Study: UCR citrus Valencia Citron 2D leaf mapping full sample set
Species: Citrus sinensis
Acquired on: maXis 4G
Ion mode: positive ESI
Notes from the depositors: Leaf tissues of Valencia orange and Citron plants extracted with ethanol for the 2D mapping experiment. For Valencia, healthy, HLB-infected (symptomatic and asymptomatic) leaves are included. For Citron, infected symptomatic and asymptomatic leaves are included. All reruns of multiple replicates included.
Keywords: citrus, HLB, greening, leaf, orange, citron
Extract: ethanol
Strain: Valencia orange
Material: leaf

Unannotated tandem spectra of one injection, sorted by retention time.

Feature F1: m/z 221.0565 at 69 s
95.0834	9
108.0647	13
123.0809	12
134.9329	9
151.0491	10
169.0616	11
171.0398	6
175.0689	7
182.7997	10
185.0831	21
186.0965	13
187.0848	6
191.0066	9
209.9945	7
215.0201	8
217.9078	15
219.0732	13
221.0558	100

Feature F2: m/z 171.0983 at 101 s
121.0041	7
130.0099	9
145.0004	5
148.0199	12
159.0019	7
161.0331	6
167.0090	14
171.0991	100

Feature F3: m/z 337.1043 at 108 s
110.9750	9
135.1188	13
176.2147	11
181.0782	12
209.0208	15
209.8710	12
213.9513	11
218.8797	14
221.0363	9
229.0099	11
230.0296	9
237.9452	13
245.0812	10
273.8680	9
275.0658	17
287.0479	11
288.0482	10
295.0601	9
305.2506	10
307.2523	9
309.2003	11
316.0147	9
317.0552	11
320.0067	11
324.9382	16
325.8961	14
326.9023	10
337.1056	100

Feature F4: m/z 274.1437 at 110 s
98.9743	14
105.0337	10
111.1146	14
117.0774	11
119.0901	19
161.0140	14
162.0007	12
163.0726	11
202.0892	40
203.0764	13
203.0993	10
209.0869	13
211.9932	21
213.9760	14
224.0999	10
225.1119	10
232.9240	10
233.9462	12
236.0810	17
242.1220	11
251.0882	11
251.9889	9
255.9694	14
256.1207	18
256.1521	14
262.8376	14
265.0295	11
274.1464	100

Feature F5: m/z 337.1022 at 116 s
124.1181	8
137.9946	13
176.0162	9
194.0324	11
205.0118	8
206.0249	12
237.0365	8
261.8295	6
269.9543	7
270.9046	14
271.9077	10
276.9011	12
282.0332	12
283.9142	13
294.9080	10
295.9983	12
309.1407	7
311.9449	9
314.2135	11
317.1033	5
317.1650	5
321.3042	7
327.1093	6
328.0634	12
331.1312	9
337.1039	100

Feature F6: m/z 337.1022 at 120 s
84.9594	10
91.0542	6
114.0551	10
121.0977	9
143.9945	11
166.9854	9
194.9349	8
220.0538	9
221.0540	9
236.8630	13
263.2242	12
270.0231	7
275.9753	6
279.8873	13
291.9131	10
295.0593	8
304.0268	17
314.9018	7
333.7896	5
335.2096	8
337.1017	100

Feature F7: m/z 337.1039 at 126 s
105.0336	7
140.9016	6
144.9137	5
156.8900	5
163.0335	6
169.0995	4
193.0482	7
197.0197	5
199.1305	8
207.0468	9
208.0232	10
210.9433	7
213.0440	9
220.8940	7
229.0272	10
251.9606	8
270.9273	5
271.9240	10
284.9779	8
296.7741	7
297.8826	6
309.1241	7
312.2657	8
322.9710	5
323.1370	7
326.0966	8
334.0683	9
337.1042	100

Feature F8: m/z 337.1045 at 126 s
149.0677	8
150.0671	21
163.0472	9
180.0002	12
185.9814	9
187.0204	6
223.9736	9
227.9597	14
234.9507	15
241.0620	9
245.0789	9
259.7596	18
262.0390	14
274.9398	9
281.1389	8
287.8862	11
293.3568	6
296.9532	13
306.8785	6
309.9607	12
311.2514	9
312.8753	6
330.9198	12
337.1021	100

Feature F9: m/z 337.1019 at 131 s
98.9424	5
125.0288	7
141.9490	5
145.0242	5
149.0606	6
158.9312	6
158.9742	5
174.9796	6
177.0517	11
188.0707	5
204.9677	6
207.0231	5
212.0703	7
214.0387	6
215.0331	7
216.9298	6
227.9913	6
232.8267	7
240.9501	8
252.9713	6
267.9105	6
269.3254	9
273.1715	9
281.1732	7
282.0046	6
295.9157	10
309.1438	6
337.1021	100

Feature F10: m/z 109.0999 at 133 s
81.0686	11
87.0037	19
90.0067	6
93.0669	3
109.0993	100

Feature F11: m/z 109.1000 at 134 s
81.0692	8
87.0006	2
87.5121	6
98.5112	10
107.5180	5
109.0999	100

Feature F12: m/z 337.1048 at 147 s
161.0618	11
173.0111	6
174.1262	7
174.9963	7
177.0517	7
187.0135	5
190.0069	8
192.9532	9
197.0088	8
219.9671	8
244.0273	8
245.9630	5
284.9923	5
286.8699	7
286.9461	10
287.0490	6
293.0457	7
294.8421	5
298.9846	7
304.1037	5
305.1655	8
319.0969	5
320.1458	7
321.0440	5
323.0390	6
323.1433	7
334.0139	4
337.1046	100

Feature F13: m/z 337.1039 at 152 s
130.9958	12
149.0565	17
191.0226	11
215.0232	12
217.0115	7
218.9920	13
248.9368	8
248.9774	8
255.9869	8
257.0382	8
264.0463	7
272.9483	10
278.9345	8
280.9518	11
286.9153	8
294.0531	14
300.9839	14
305.9057	11
315.2668	10
317.8802	9
318.9976	11
323.0580	11
324.2159	12
326.9626	10
330.1917	8
331.2284	14
333.9320	9
337.1020	100

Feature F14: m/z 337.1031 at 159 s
97.0191	10
144.9883	11
178.9914	9
183.0619	9
188.0775	11
193.0450	21
201.0026	10
201.8742	11
207.9107	9
212.9944	13
233.0681	10
239.0326	9
241.0381	14
242.9511	14
253.9108	12
271.0533	14
285.0549	9
286.0689	12
309.0677	15
314.8337	11
315.9680	13
327.0737	10
330.0255	12
333.1234	10
333.9725	13
335.1915	9
335.2264	10
337.1081	100

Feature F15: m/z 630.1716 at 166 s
129.0302	9
129.0508	27
147.0604	13
153.0171	68
164.9902	10
177.0550	12
178.0615	13
179.0345	12
233.0136	13
237.0300	10
303.0821	100
304.0889	54
331.0653	16
341.0348	20
344.0245	15
345.0930	10
359.0395	13
377.0534	39
395.0642	10
449.1357	18
450.1366	13
465.1357	32
476.1074	61
477.1112	10
479.1415	10
483.1120	14
503.0855	15
630.1720	33

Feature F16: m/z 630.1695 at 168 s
85.0282	19
137.0622	6
152.9962	9
153.0186	9
154.0205	7
177.0536	21
201.0121	8
215.0001	6
217.9896	6
303.0005	6
303.0871	100
323.2635	11
325.0746	11
328.0456	7
331.0950	13
332.1020	9
341.0443	7
359.0564	13
399.4625	9
413.9394	8
427.9944	6
432.1253	6
433.9797	7
449.1442	7
450.1521	7
476.1184	35
483.1864	7
557.1409	6

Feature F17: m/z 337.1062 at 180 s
80.9502	15
123.0780	10
126.9652	11
143.0928	16
153.9497	13
158.9299	12
160.9851	10
164.9896	9
230.9290	15
230.9473	17
231.1264	11
233.0434	12
240.9760	14
249.9824	14
253.1153	11
256.0891	9
269.0832	11
272.9951	11
280.0886	12
298.0883	11
300.9697	12
303.1437	17
305.8401	10
311.0703	16
317.0613	13
321.8572	15
327.1168	9
337.1019	100

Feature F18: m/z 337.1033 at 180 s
95.0863	6
105.0276	7
145.0270	9
160.9874	10
162.0099	7
163.0369	7
164.9422	6
215.0214	10
217.0732	8
225.1665	7
238.9811	7
239.0744	7
245.1513	7
256.9871	15
270.9175	5
280.3260	8
282.9669	7
297.0604	15
298.9195	7
299.0213	5
317.0773	6
321.0038	5
324.9371	12
330.9195	6
333.9034	6
337.1037	100

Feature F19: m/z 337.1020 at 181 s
95.0792	13
114.9675	7
147.0013	10
163.0368	9
177.0590	17
180.9157	14
192.9496	8
197.0107	12
210.9641	10
228.0530	9
230.1406	14
235.9754	14
267.0010	12
271.1609	8
271.9922	11
272.9640	9
279.0297	16
282.9577	14
283.3487	12
286.1874	10
287.9853	14
294.8806	10
296.1567	14
297.0276	9
303.9362	14
307.0702	10
321.0857	7
337.1023	100

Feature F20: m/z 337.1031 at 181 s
82.9436	8
107.0830	8
109.0275	8
179.0067	7
195.0285	6
202.0901	7
216.0421	9
217.0309	10
221.9324	5
227.9852	6
236.8964	8
237.0201	9
243.0385	8
247.0516	15
276.9549	5
290.9876	14
295.0695	9
300.9334	8
310.8944	8
315.1190	6
316.6673	7
318.9351	7
323.9143	8
327.0049	10
327.9579	8
330.1563	9
335.0173	5
337.1054	100

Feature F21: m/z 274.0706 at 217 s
98.9705	43
127.0412	33
147.9976	27
158.0540	24
202.0470	43
203.0605	63
209.7896	22
214.9124	45
226.0511	47
231.0549	100
237.9269	47
245.0352	45
250.9378	43
259.0453	65
267.0627	43
268.9478	47

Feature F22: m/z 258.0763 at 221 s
132.9573	5
153.1148	5
155.9711	7
176.9381	4
187.0647	7
200.0051	8
215.0665	14
243.0540	17
244.0608	8
258.0760	100

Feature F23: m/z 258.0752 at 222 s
99.0406	14
125.0040	13
137.1312	10
143.0919	12
156.9741	12
163.9979	10
171.0668	10
173.9852	11
175.0302	16
177.0163	9
187.0117	15
193.0899	13
193.1290	22
197.0146	9
198.8772	15
200.1020	11
201.0800	13
213.9173	13
213.9917	13
214.0473	22
222.9904	12
224.9990	10
226.9254	18
228.9131	10
230.0813	15
233.9781	9
243.0527	19
258.0773	100

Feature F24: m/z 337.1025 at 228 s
101.0596	11
145.0531	11
156.0398	11
156.1084	19
186.0089	8
189.8626	10
193.0007	11
194.8418	10
196.9769	13
202.1039	11
222.9648	8
229.0740	14
231.9632	17
234.0021	11
244.9949	8
245.9639	11
250.0994	13
267.9565	14
282.9445	8
302.1968	9
304.1236	12
305.9773	12
306.9283	12
322.1449	8
330.9203	9
333.9333	21
334.0406	15
337.1047	100

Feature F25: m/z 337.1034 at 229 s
81.0635	6
89.0578	8
116.9576	6
135.0406	6
143.0906	10
143.9914	7
149.0564	7
163.0364	5
195.1098	7
202.1056	5
219.0245	11
220.9780	7
232.9808	7
255.9644	11
266.9849	6
269.0045	5
285.2709	5
286.0056	10
289.0633	5
309.0933	4
316.9182	8
328.6609	3
330.1118	7
331.9393	6
335.2135	7
337.1044	100

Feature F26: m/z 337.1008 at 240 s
123.1133	13
130.0509	8
133.0870	12
146.1152	9
176.9806	8
177.0533	9
184.9442	8
194.9850	8
211.0931	10
225.9753	8
231.1026	9
233.0777	9
244.9535	7
247.0316	11
250.1501	9
266.0123	9
295.0535	10
297.1230	9
298.9618	11
300.0028	7
302.0019	15
312.1022	7
315.8683	9
318.9837	10
319.0142	12
322.9073	10
331.3595	8
337.1037	100

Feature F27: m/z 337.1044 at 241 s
97.0910	8
105.0323	8
145.0569	12
146.9771	9
159.0037	12
159.9253	7
164.1149	13
172.8741	8
178.1120	13
193.1152	10
199.0303	7
201.0716	6
222.9382	12
229.0166	9
234.9189	7
234.9678	11
239.0640	8
247.9830	7
248.9368	10
252.9694	7
257.0472	6
267.0342	8
285.9436	9
295.0572	6
299.1011	10
321.1223	12
326.0815	13
337.1069	100

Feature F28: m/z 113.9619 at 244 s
85.0595	5
90.9469	23
100.9288	8
100.9402	7
108.9593	4
113.9648	100

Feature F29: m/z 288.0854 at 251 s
84.9593	1
95.0857	1
98.9801	2
124.1280	2
141.0467	1
184.0376	2
185.0403	2
190.9570	2
192.9422	1
194.1181	2
202.0384	2
203.9701	2
211.1086	1
213.0407	2
216.0672	7
217.0692	3
223.0110	1
230.0410	4
231.0554	2
245.1024	1
246.9110	2
254.9120	1
255.0470	2
273.0612	63
274.0644	18
278.8994	2
281.0319	2
288.0854	100

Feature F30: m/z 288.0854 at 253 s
198.0539	1
216.0673	3
218.0725	2
230.0513	3
244.0551	1
245.0635	6
246.0694	2
273.0625	68
274.0650	10
288.0864	100

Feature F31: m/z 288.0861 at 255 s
125.9868	2
143.0000	3
162.0085	3
175.0287	2
184.0410	2
185.9871	2
196.1086	4
196.9456	3
202.0495	2
212.0255	8
213.0429	2
216.0693	3
217.0677	2
230.0395	7
243.0533	3
244.0636	5
245.0644	7
246.0672	2
250.1920	3
253.0095	3
270.7810	2
272.7198	2
273.0096	2
273.0619	73
274.0242	2
274.0652	20
288.0846	100

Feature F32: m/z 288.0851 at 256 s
113.0558	4
168.9255	5
170.0429	4
173.0437	3
185.0414	4
188.0104	6
199.0551	5
201.0405	6
217.0707	6
224.9447	8
230.0333	5
231.0476	4
244.0629	5
245.0707	18
260.0892	6
273.0618	77
274.0664	15
282.9827	5
288.0865	100

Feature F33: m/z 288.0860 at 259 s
148.9948	1
149.0555	1
168.9777	1
184.0375	2
185.0469	1
189.0727	1
201.0343	1
202.0475	1
204.0548	1
207.0185	1
213.0368	1
214.0406	1
219.0685	1
230.0455	2
230.1139	1
240.1697	1
244.0573	1
245.0725	2
245.9989	1
259.0563	1
263.0942	1
267.9905	1
270.0254	2
273.0630	37
273.1022	3
274.0262	1
274.0599	5
288.0846	100

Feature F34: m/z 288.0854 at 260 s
119.0733	1
120.0428	1
143.0297	1
169.0576	1
174.0556	1
184.0376	1
202.0508	1
209.0224	1
216.0668	4
218.0004	1
230.0453	4
231.0131	1
237.1201	1
237.9340	1
244.0581	2
245.0725	2
245.1383	1
246.1207	1
247.8499	1
256.0553	1
258.0306	1
266.1754	1
268.0062	1
273.0630	30
274.0620	6
276.0605	1
280.0521	1
288.0858	100

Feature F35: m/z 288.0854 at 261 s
156.0419	2
171.0611	1
184.0137	1
184.0377	2
216.0253	1
216.0541	2
222.9418	1
230.0416	4
231.0470	2
231.9200	1
238.9131	1
243.0099	1
243.0626	1
244.0574	4
245.0591	3
246.0111	1
248.0379	1
255.0612	1
259.8959	1
271.0810	4
272.9987	1
273.0608	44
274.0367	1
274.0648	5
275.0631	1
288.0847	100

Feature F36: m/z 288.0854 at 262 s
124.1155	2
162.0486	3
178.9972	2
184.0386	3
188.0368	2
190.0490	1
197.0109	3
212.0355	1
212.8380	1
215.0169	2
216.0672	2
217.0643	2
220.8848	2
221.9144	3
227.9559	2
230.0461	12
231.0429	2
232.0489	2
239.0450	2
242.0823	4
243.0573	2
244.0392	3
245.0677	12
256.0603	2
273.0612	56
273.3001	1
274.0653	6
288.0856	100

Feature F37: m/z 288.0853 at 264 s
156.0465	7
157.0371	7
169.0854	6
171.0189	7
181.0309	9
184.1337	10
199.0579	5
202.0148	6
203.0208	7
205.9292	10
206.1552	9
218.0456	6
228.9450	6
230.0343	4
236.8721	6
245.0437	6
266.9060	7
273.0614	66
274.0677	14
288.0829	100

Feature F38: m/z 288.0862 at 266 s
157.0369	7
211.9108	10
215.0159	6
215.9858	9
217.0679	5
230.0440	9
240.9056	6
245.0661	5
265.9108	4
269.9250	6
271.0783	5
273.0594	11
273.0854	12
274.0644	5
286.0006	5
288.0888	100

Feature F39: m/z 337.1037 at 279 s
118.9897	9
162.0745	7
177.0510	8
194.9359	8
194.9837	7
222.1190	12
228.0422	7
233.0134	16
233.0804	11
237.0247	8
237.9470	8
246.0987	7
266.9443	7
267.9930	11
276.9741	10
279.9835	9
282.9584	8
285.0376	7
288.7947	7
292.7190	14
300.9869	11
305.3799	7
311.1819	8
320.9781	7
322.2238	13
331.0670	13
335.0087	12
337.1059	100

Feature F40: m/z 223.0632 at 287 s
105.0349	7
107.0762	10
120.0504	6
125.9825	11
141.9554	15
150.9270	6
154.9978	10
158.0131	7
159.0640	7
159.9520	7
165.1624	7
170.9676	8
175.1519	9
180.0221	13
180.9222	7
185.9845	7
193.8518	10
195.0100	8
196.9833	10
197.0142	7
200.9623	14
201.1976	10
206.9714	11
207.0330	75
209.0089	34
211.0140	7
215.9744	6
223.0622	100

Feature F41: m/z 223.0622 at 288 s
124.0834	10
135.9850	11
143.9462	14
151.0187	10
151.1096	9
155.9778	10
159.0190	8
168.9622	8
169.0181	11
172.8056	11
173.9371	11
180.0223	12
182.9865	9
187.9848	12
189.0223	12
191.0000	7
195.0296	20
203.8913	12
207.0325	50
207.1439	14
208.0388	9
209.0130	25
214.8910	12
221.0383	6
223.0613	100

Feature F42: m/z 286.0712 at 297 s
119.8966	7
126.0363	9
168.0617	6
174.8965	8
181.1589	8
197.0441	7
215.0578	7
224.0680	6
229.0690	5
235.0826	7
243.0493	13
245.9661	8
258.0763	10
271.0457	6
282.8428	6
286.0715	100

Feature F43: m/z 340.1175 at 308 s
123.1115	12
125.0221	9
168.9845	8
211.8925	8
237.0541	12
240.0686	7
245.0704	7
251.1232	14
256.0619	7
257.0609	7
262.0990	10
268.9192	8
269.1443	7
269.9932	9
272.1575	10
279.0954	7
296.9494	7
298.0863	10
304.0365	8
306.3101	10
312.0810	7
312.9828	10
319.9582	7
321.2783	8
325.0861	11
334.0017	8
338.1132	9
340.1160	100

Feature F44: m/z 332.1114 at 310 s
84.0434	8
118.0016	7
149.0627	7
153.0871	7
156.0971	9
158.0443	6
187.0797	7
195.0325	13
219.0381	8
231.0530	6
234.8652	8
241.1028	6
242.0401	10
243.8961	7
259.0412	12
260.0421	6
267.9988	8
278.1766	12
286.8586	9
292.9241	7
302.0655	51
302.1080	8
303.0683	13
308.9785	7
315.1382	6
317.0956	26
323.9807	9
332.1123	100

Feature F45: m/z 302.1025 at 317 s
104.9554	5
160.9882	4
172.0409	3
198.0521	8
210.0168	3
212.0690	4
217.9517	3
221.0457	4
241.0643	4
241.1453	3
242.0433	4
243.0543	3
244.0628	3
244.9520	5
258.0722	40
269.0687	27
270.0780	7
271.0499	3
272.0699	2
273.0609	4
279.9642	4
284.0516	3
286.0711	15
287.0773	18
288.0857	4
302.1009	100

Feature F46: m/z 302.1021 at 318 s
124.1207	3
151.9378	2
176.9423	2
195.0991	4
198.0549	3
201.0804	3
215.0153	3
215.0569	3
229.0780	4
241.0513	2
242.0409	4
244.0623	14
258.0812	9
259.0766	6
269.0637	9
272.0508	8
284.0558	4
286.0689	23
287.0777	18
288.0873	7
302.1037	100

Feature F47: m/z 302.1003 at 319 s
109.0971	11
141.0127	25
142.9679	18
159.0694	16
175.9752	21
195.0641	13
198.0485	20
205.0370	17
214.0504	16
216.0626	17
232.0480	20
253.0289	19
258.0814	25
261.0992	15
269.0784	27
279.0544	12
286.0653	31
286.9629	8
287.0808	100
288.0735	36

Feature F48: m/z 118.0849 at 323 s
78.5200	22
118.0853	100

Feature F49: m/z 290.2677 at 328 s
85.0988	12
121.0132	11
122.0797	29
123.1206	14
130.9991	12
143.9911	12
167.0673	10
189.0948	9
191.0201	9
192.0066	12
225.9514	12
230.0394	11
230.8828	10
231.1424	12
233.0885	12
236.9460	14
242.2477	15
243.2492	19
254.0064	13
256.8864	11
257.8848	10
262.8099	13
267.9174	10
267.9537	11
281.8099	11
283.8264	11
284.0553	13
290.2647	100

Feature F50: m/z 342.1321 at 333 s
86.0566	7
124.1197	8
161.0150	8
165.0178	8
181.0412	6
211.1342	7
214.0445	6
219.2030	7
230.9380	7
244.0610	5
245.9550	6
251.0205	5
256.0623	6
259.0224	7
263.8656	5
263.9403	6
265.1250	7
271.0513	10
284.3484	10
285.9772	7
286.0710	100
287.0770	16
290.1053	9
310.9561	6
323.2165	12
327.0886	6
333.0711	7
342.1322	28

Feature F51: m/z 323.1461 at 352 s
177.0126	4
193.6408	9
231.4958	14
234.9826	7
312.4647	10
323.1462	100
